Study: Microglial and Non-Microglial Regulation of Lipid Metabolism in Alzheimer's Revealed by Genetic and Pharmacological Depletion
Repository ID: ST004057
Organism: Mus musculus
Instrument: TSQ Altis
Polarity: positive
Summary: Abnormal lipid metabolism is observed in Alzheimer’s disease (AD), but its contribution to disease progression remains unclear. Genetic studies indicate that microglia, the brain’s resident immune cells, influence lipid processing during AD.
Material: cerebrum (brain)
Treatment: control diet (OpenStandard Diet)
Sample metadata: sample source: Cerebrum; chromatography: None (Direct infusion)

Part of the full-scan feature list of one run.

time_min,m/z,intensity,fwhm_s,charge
0.03,355.1,7.3e5,2,-
0.03,327.2,3.2e5,2,-
0.03,249.2,2.2e5,3,-
0.03,239.1,1.2e5,3,-
0.03,522.3,7.8e4,2,-
0.03,224.1,2.7e4,3,-
0.04,551.3,2.8e6,4,-
0.04,245.0,4.8e5,3,-
0.04,590.4,3.1e5,2,-
0.04,281.2,2.9e5,4,1
0.04,367.2,2.6e5,3,1
0.04,349.2,2.1e5,8,-
0.04,589.6,2.0e5,4,-
0.04,280.2,1.7e5,4,-
0.04,244.3,1.4e5,3,-
0.04,533.3,9.2e4,3,-
0.04,331.2,7.0e4,3,-
0.04,263.0,5.5e4,4,-
0.04,300.2,3.8e4,4,-
0.04,292.1,3.8e4,4,-
0.04,344.3,3.4e4,4,-
0.04,247.2,2.7e4,2,-
0.05,305.1,7.1e5,3,1
0.05,529.4,5.9e5,4,-
0.05,573.5,5.7e5,3,1
0.05,470.4,3.1e5,3,-
0.05,581.4,2.6e5,3,-
0.05,426.3,2.0e5,2,-
0.05,586.4,1.5e5,4,-
0.05,585.5,1.3e5,2,-
0.05,562.4,1.3e5,3,-
0.05,528.5,9.7e4,4,-
0.05,315.1,6.4e4,3,-
0.05,329.2,5.9e4,6,-
0.05,585.0,4.9e4,5,-
0.05,334.2,4.6e4,3,-
0.05,343.2,4.4e4,3,-
0.07,335.1,1.6e6,2,-
0.07,596.4,7.6e5,6,1
0.07,549.4,3.5e5,2,1
